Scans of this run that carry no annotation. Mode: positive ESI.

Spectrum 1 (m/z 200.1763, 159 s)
128.951:100 146.961:50 158.961:37 135.946:34 176.983:23 153.956:19 88.969:16 90.977:16 114.972:11 125.961:9 107.951:8 194.992:5 90.948:4 117.935:4 105.070:3 155.118:3 154.086:3 154.123:2 128.107:2 114.965:2

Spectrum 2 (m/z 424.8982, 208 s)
90.977:100 220.935:80 288.922:41 311.691:4 158.963:2 77.920:2

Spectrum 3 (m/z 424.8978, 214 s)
90.977:100 220.935:77 288.923:48 290.032:3

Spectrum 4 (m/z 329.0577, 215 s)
306.041:100 288.031:68 91.055:12 329.056:8 304.026:6 246.010:2

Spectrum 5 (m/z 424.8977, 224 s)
90.977:100 220.935:88 288.923:51 311.707:3 311.675:3 77.924:3 158.964:2 199.145:2

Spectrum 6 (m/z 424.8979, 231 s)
90.977:100 220.935:83 288.922:48 311.667:4 158.964:2

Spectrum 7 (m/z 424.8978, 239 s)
90.977:100 220.935:76 288.922:48 158.965:3

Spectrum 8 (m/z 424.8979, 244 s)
90.977:100 220.935:91 288.922:55 311.675:4 389.808:2

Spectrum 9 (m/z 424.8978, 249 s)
90.977:100 220.935:99 288.922:58 232.736:2 368.121:2 93.121:2 174.129:2

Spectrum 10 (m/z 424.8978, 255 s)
90.977:100 220.935:89 288.922:47 311.670:2 142.927:2 274.048:2 360.167:2

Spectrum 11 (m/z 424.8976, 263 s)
90.977:100 220.935:81 288.922:47 158.964:3 288.953:3 77.912:2

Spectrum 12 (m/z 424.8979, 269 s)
90.977:100 220.935:83 288.922:46

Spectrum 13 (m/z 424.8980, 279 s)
90.977:100 220.935:88 288.922:49 220.164:2

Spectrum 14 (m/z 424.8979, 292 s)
90.977:100 220.935:79 288.923:44 311.674:3 363.753:2 158.963:2

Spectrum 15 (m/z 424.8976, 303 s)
90.977:100 220.935:81 288.922:45 158.964:4 311.670:2

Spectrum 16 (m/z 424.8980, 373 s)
90.977:100 220.935:79 288.922:51 296.744:2

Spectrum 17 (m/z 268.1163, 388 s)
90.977:100 153.053:54 154.060:36 158.965:33 136.062:24 97.063:6 92.012:5 108.043:5 247.725:3 145.967:3

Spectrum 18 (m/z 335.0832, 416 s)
253.017:100 254.025:61 335.083:33 236.014:20 179.879:2

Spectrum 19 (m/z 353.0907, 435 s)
353.090:100 90.977:64 80.949:39 158.964:25 318.038:17 77.911:14 202.973:14 77.958:12 157.159:12

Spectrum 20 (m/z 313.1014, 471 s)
313.101:100 213.025:30 214.032:15 265.134:12 231.035:10 235.086:8 183.068:6 248.901:4 215.040:3 296.099:3 182.060:2 174.092:2 192.911:2 266.912:2 186.037:1 124.022:1 220.905:1 84.960:1 240.047:1 295.229:1 265.159:1 236.096:1

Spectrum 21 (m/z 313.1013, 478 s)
313.101:100 213.025:30 214.032:15 265.134:13 231.035:11 235.087:8 248.901:6 183.068:5 124.022:3 215.040:3 296.097:3 266.912:3 174.092:2 220.906:2 192.911:2 84.960:2 174.901:2 186.037:1 232.042:1 182.060:1 95.086:1 85.102:1

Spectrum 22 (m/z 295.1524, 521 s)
295.152:100 90.977:44 158.964:22 226.952:4 221.119:4 239.089:3 193.123:2 277.217:2 89.060:2 239.127:1

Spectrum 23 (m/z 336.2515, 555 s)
220.131:100 81.019:48 206.116:29 336.254:23 90.977:20 94.027:19 158.965:17 165.114:14 194.116:10 89.061:9 318.241:8 226.952:7 122.058:5 136.074:5 180.100:5 108.043:5 90.064:4 150.090:4 77.897:3 164.105:3 158.081:3

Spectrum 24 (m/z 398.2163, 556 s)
81.019:100 357.147:41 380.318:35 210.110:30 194.115:30 94.027:29 165.113:19 150.090:14 90.978:13 220.935:10 282.132:10 164.105:10 288.923:9 136.075:8 192.101:7 236.128:7 122.058:7 326.370:6 108.042:6 123.014:5 210.779:4 120.977:4

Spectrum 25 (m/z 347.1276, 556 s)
347.127:100 80.949:72 90.977:25 244.138:15 90.986:13

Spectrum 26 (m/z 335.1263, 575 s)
335.126:100 213.807:2 94.907:2 119.085:2

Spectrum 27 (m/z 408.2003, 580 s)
151.073:100 123.042:71 208.107:26 151.037:17 180.076:16 236.138:10 280.128:9 179.068:7 209.078:5 192.100:3 152.081:3 355.263:3 252.133:3 95.047:2 194.092:2

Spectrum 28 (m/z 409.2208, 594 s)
409.220:100 125.072:7 98.984:7 84.089:6 100.112:6 278.138:6 77.901:6 196.015:5

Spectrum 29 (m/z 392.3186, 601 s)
262.178:100 276.194:38 149.024:38 392.315:32 81.019:25 150.027:21 374.306:12 94.027:11 250.178:8 221.176:7 356.267:6 192.137:6 167.034:5 136.074:5 236.162:5 150.089:5 178.121:5 207.159:4 108.043:4 164.105:4 310.262:3 164.068:3

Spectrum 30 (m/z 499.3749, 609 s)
90.977:100 226.952:86 158.964:76 250.108:74 268.118:40 178.123:22 324.181:20 380.243:17 176.107:12 327.287:11 222.113:11 499.373:10 149.096:8 204.102:7 126.022:5 400.318:4

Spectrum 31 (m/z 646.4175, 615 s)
305.102:100 215.071:66 277.107:57 187.076:37 289.144:37 453.249:33 351.109:31 379.176:31 435.238:31 317.139:30 351.180:28 233.081:27 481.243:27 99.045:25 425.181:24 259.097:21 261.076:21 243.066:19 555.317:19 323.113:18 227.128:17 333.170:17

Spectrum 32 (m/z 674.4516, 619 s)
618.322:100 555.314:87 307.085:64 305.102:60 81.071:56 261.148:53 117.091:53 233.083:49 238.814:46 426.041:45 215.073:44 182.895:43

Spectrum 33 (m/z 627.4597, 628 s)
322.129:100 378.192:63 232.134:59 276.124:58 230.118:44 304.118:34 508.329:29 169.050:23 258.113:19 294.134:18 627.464:17 204.139:13 278.139:12 452.263:10 340.141:10 260.129:10 350.123:8 248.128:7 332.188:7 141.055:6 89.060:6 202.123:6

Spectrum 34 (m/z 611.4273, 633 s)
244.133:100 334.129:95 181.050:90 242.118:64 288.123:49 390.191:44 316.118:34 290.139:28 306.134:21 260.128:18 136.076:15 344.186:14 215.107:14 214.123:13 153.055:13 362.196:10 216.138:10 520.328:10 270.113:9 316.190:9 272.128:8 173.060:7

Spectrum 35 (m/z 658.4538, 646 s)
215.070:100 289.143:99 317.139:96 391.212:80 233.081:64 307.081:56 261.076:55 187.076:53 263.092:49 219.065:46 363.217:39 243.065:37 279.086:36 335.149:32 275.128:30 381.155:30 325.092:28 217.086:25 235.097:25 261.149:24 437.217:23 191.070:18

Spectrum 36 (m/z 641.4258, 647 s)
215.071:100 289.144:96 317.139:82 391.212:60 187.076:55 233.081:50 261.076:43 363.217:38 243.065:35 307.082:32 263.092:27 261.149:25 335.149:24 219.065:22 191.071:21 275.128:20 325.092:20 217.086:19 279.087:19 235.097:16 205.086:15 159.081:15

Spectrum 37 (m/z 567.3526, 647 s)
215.071:100 289.144:86 187.076:61 317.139:61 233.081:51 261.076:39 243.065:28 191.071:25 219.066:24 261.149:23 263.092:22 391.212:21 363.217:20 159.081:20 307.082:19 217.086:18 275.128:17 335.149:15 279.087:14 205.086:14 189.091:14 235.097:14

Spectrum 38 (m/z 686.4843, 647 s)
391.212:100 289.144:78 317.139:78 215.071:71 363.217:44 307.081:40 233.081:36 187.076:35 261.076:31 335.149:28 381.155:28 465.285:24 243.066:24 325.092:23 437.217:23 263.092:22 261.149:18 191.071:16 217.087:15 279.087:14 235.096:14 437.289:14

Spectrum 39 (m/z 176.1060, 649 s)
135.079:100 134.072:44 176.106:43 94.053:15 82.053:7 108.069:5 153.090:4 93.045:4 95.061:4 109.040:2

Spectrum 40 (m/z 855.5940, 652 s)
402.155:100 384.144:66 356.149:55 338.139:55 448.161:52 458.218:41 504.223:36 310.144:34 514.280:32 420.166:22 430.150:20 328.154:19 374.160:19 440.207:16 634.358:13 340.154:12 532.292:12 412.212:11 282.149:11 366.134:10 588.354:10 476.228:10

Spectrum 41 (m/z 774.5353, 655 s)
257.081:100 229.086:55 433.223:55 321.097:46 331.154:41 303.087:38 507.296:35 377.160:33 359.149:31 405.228:31 275.092:30 367.103:22 303.159:19 423.166:18 339.108:15 479.300:14 349.092:14 215.071:14 201.091:12 451.233:11 349.164:10 247.097:10

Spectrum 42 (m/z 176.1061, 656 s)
135.079:100 134.072:43 176.106:42 94.053:15 82.053:7 153.090:4 93.045:4 108.069:4 95.061:3 109.040:2

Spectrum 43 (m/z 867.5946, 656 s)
414.155:100 350.139:63 396.145:61 460.161:55 368.149:51 322.144:48 470.218:45 516.224:36 526.281:35 432.165:27 452.207:22 386.160:21 340.155:21 352.155:20 424.212:18 294.149:17 544.290:17 442.150:16 600.353:16 370.165:14 378.134:12 646.359:12

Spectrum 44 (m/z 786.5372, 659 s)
333.097:100 315.087:77 445.222:59 389.160:57 379.103:57 269.081:55 287.092:45 435.166:43 351.108:34 241.086:30 371.149:27 343.154:24 361.092:24 519.296:22 289.107:20 463.233:18 305.102:18 259.097:17 317.102:16 271.097:14 509.239:14 565.301:13

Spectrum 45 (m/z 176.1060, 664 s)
135.079:100 134.072:44 176.106:42 94.053:16 82.053:6 108.069:4 153.090:4 93.045:4 95.061:3 109.040:2

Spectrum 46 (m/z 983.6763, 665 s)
456.166:100 410.160:50 502.171:44 428.171:39 520.182:38 512.229:36 364.155:31 576.245:30 474.176:29 392.149:28 586.302:26 438.156:25 632.307:25 382.165:24 642.363:22 530.239:19 336.160:16 568.290:16 484.234:14 466.223:14 484.160:11 540.296:10

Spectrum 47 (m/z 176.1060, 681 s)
135.079:100 134.072:43 176.106:41 94.053:16 82.053:7 108.069:4 153.090:4 93.045:4 95.061:4 109.040:2 130.087:2

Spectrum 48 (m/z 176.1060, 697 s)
135.079:100 134.072:51 176.106:40 94.053:19 82.053:6 108.069:5 93.045:4 153.090:4 95.061:4 109.040:3 130.086:2

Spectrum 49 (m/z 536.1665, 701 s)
299.062:100 167.056:27 344.977:16 149.045:15 415.037:12 281.051:12 359.029:8 91.058:8 239.095:8 283.031:7 225.043:5 503.108:4 223.064:4 221.085:3

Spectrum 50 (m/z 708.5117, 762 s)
495.266:100 607.392:56 551.329:55 439.204:54 663.454:42 383.141:28 327.078:11 497.273:8 496.270:7 609.398:6 665.461:5 553.336:5 441.210:4 440.208:4 552.332:3 384.144:3 608.395:2

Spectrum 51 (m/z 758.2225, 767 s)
299.062:100 359.029:38 167.056:35 91.058:28 239.095:27 225.043:21 149.045:16 344.977:16 415.037:14 355.070:13 429.089:11 281.051:11 285.010:11 221.085:8 503.108:6 283.031:5 342.998:4 341.017:4 227.022:4 114.074:3 324.986:2

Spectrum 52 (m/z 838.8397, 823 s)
226.952:100 158.964:40 362.927:27 90.977:25 430.914:22 294.939:6 498.902:2

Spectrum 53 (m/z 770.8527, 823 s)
226.952:100 158.964:45 90.977:33 362.927:23 430.914:11 294.939:4

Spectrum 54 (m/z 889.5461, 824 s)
889.542:100 735.539:35 339.046:34 176.993:24 246.999:19 265.009:13 195.004:12 797.488:9 321.038:5 761.774:5 434.996:4 165.169:4 96.068:3 89.078:3

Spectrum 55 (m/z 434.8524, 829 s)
90.977:100 220.935:83 288.922:38 232.928:2

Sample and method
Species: Mus musculus
Instrument: Q Exactive
Study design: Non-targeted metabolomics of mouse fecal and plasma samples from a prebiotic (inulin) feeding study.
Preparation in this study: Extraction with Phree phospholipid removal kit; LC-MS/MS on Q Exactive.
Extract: Phree phospholipid removal kit
Material: plasma
Treatment: inulin prebiotic
Study: Plasma and Fecal Samples
Keywords: metabolomics, plasma
